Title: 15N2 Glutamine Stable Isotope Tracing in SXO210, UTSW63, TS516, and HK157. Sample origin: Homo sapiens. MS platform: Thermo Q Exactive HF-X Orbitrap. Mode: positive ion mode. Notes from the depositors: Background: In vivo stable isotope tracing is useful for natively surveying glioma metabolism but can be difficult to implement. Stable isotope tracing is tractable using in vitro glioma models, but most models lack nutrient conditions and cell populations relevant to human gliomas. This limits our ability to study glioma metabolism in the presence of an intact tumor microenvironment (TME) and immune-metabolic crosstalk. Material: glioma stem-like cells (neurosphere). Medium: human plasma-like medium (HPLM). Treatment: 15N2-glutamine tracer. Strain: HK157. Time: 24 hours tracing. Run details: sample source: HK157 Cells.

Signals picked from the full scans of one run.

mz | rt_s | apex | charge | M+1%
390.987 | 539 | 4.7e4 | - | -
98.060 | 539 | 4.4e4 | - | -
400.971 | 539 | 4.4e4 | - | -
653.048 | 539 | 4.4e4 | - | -
345.086 | 539 | 4.2e4 | - | -
392.983 | 539 | 4.1e4 | - | -
436.929 | 539 | 4.0e4 | - | -
608.086 | 539 | 3.6e4 | - | -
561.048 | 539 | 3.2e4 | - | -
157.097 | 539 | 2.3e4 | - | -
138.054 | 540 | 1.0e5 | - | -
398.974 | 540 | 7.6e4 | - | -
631.065 | 540 | 7.2e4 | - | -
426.989 | 540 | 4.9e4 | - | -
290.144 | 540 | 4.0e4 | - | -
418.943 | 540 | 3.7e4 | - | -
402.969 | 540 | 3.3e4 | - | -
166.086 | 540 | 3.2e4 | - | -
654.046 | 540 | 3.1e4 | - | -
164.091 | 540 | 2.9e4 | - | -
367.990 | 540 | 2.7e4 | - | -
420.955 | 540 | 2.1e4 | - | -
157.108 | 540 | 2.1e4 | - | -
214.968 | 541 | 1.3e5 | - | -
139.052 | 541 | 9.3e4 | - | -
630.068 | 541 | 8.2e4 | - | -
230.942 | 541 | 6.5e4 | - | -
227.063 | 541 | 5.1e4 | - | -
396.961 | 541 | 4.5e4 | - | -
252.924 | 541 | 3.3e4 | - | -
246.916 | 541 | 3.1e4 | - | -
262.102 | 541 | 2.6e4 | - | -
387.970 | 542 | 2.2e5 | 1 | 11
409.951 | 542 | 1.2e5 | - | -
431.933 | 542 | 6.7e4 | - | -
321.128 | 542 | 3.7e4 | - | -
314.145 | 542 | 3.5e4 | - | -
354.010 | 542 | 2.6e4 | - | -
115.050 | 542 | 2.4e4 | - | -
136.061 | 544 | 1.6e5 | - | -
349.016 | 544 | 1.4e5 | - | -
351.011 | 544 | 4.9e4 | 1 | 32
415.960 | 544 | 3.9e4 | - | -
610.080 | 544 | 3.2e4 | - | -
365.206 | 544 | 2.8e4 | - | -
250.891 | 544 | 2.4e4 | - | -
393.977 | 545 | 1.3e5 | - | -
80.948 | 545 | 1.1e5 | - | -
370.998 | 545 | 4.6e4 | - | -
120.966 | 545 | 2.1e4 | - | -
398.849 | 546 | 4.5e4 | - | -
425.925 | 546 | 3.3e4 | - | -
390.981 | 546 | 2.9e4 | - | -
311.133 | 546 | 2.6e4 | - | -
200.893 | 546 | 2.4e4 | - | -
447.907 | 546 | 2.1e4 | - | -
122.056 | 547 | 6.7e4 | - | -
190.071 | 547 | 2.4e4 | - | -
352.054 | 547 | 2.2e4 | - | -
178.035 | 547 | 2.1e4 | - | -
107.085 | 549 | 2.7e4 | - | -
368.027 | 549 | 2.2e4 | - | -
195.961 | 549 | 2.1e4 | - | -
342.955 | 551 | 1.6e5 | - | -
358.929 | 551 | 7.6e4 | - | -
232.140 | 551 | 3.3e4 | - | -
278.062 | 552 | 2.6e5 | - | -
85.028 | 552 | 1.5e5 | - | -
97.028 | 552 | 1.4e5 | - | -
140.010 | 552 | 1.4e5 | - | -
326.981 | 552 | 1.3e5 | - | -
360.995 | 552 | 1.2e5 | - | -
565.028 | 552 | 1.1e5 | - | -
382.977 | 552 | 9.9e4 | - | -
398.951 | 552 | 7.9e4 | - | -
587.010 | 552 | 5.3e4 | - | -
376.969 | 552 | 5.1e4 | - | -
145.049 | 552 | 3.6e4 | - | -
408.973 | 552 | 3.3e4 | - | -
429.032 | 552 | 3.0e4 | - | -
328.160 | 552 | 2.9e4 | - | -
464.967 | 552 | 2.9e4 | - | -
85.041 | 552 | 2.5e4 | - | -
239.105 | 552 | 2.4e4 | - | -
141.065 | 552 | 2.2e4 | - | -
261.036 | 553 | 3.0e5 | - | -
185.041 | 553 | 1.8e5 | - | -
336.947 | 553 | 1.5e5 | - | -
293.097 | 553 | 1.4e5 | - | -
331.053 | 553 | 1.3e5 | - | -
428.034 | 553 | 1.2e5 | - | -
176.961 | 553 | 1.1e5 | - | -
543.046 | 553 | 7.0e4 | - | -
581.002 | 553 | 5.3e4 | - | -
386.991 | 553 | 4.7e4 | - | -
202.957 | 553 | 4.3e4 | - | -
116.010 | 553 | 4.1e4 | - | -
256.927 | 553 | 3.1e4 | - | -
280.934 | 553 | 2.7e4 | - | -
403.179 | 553 | 2.7e4 | - | -
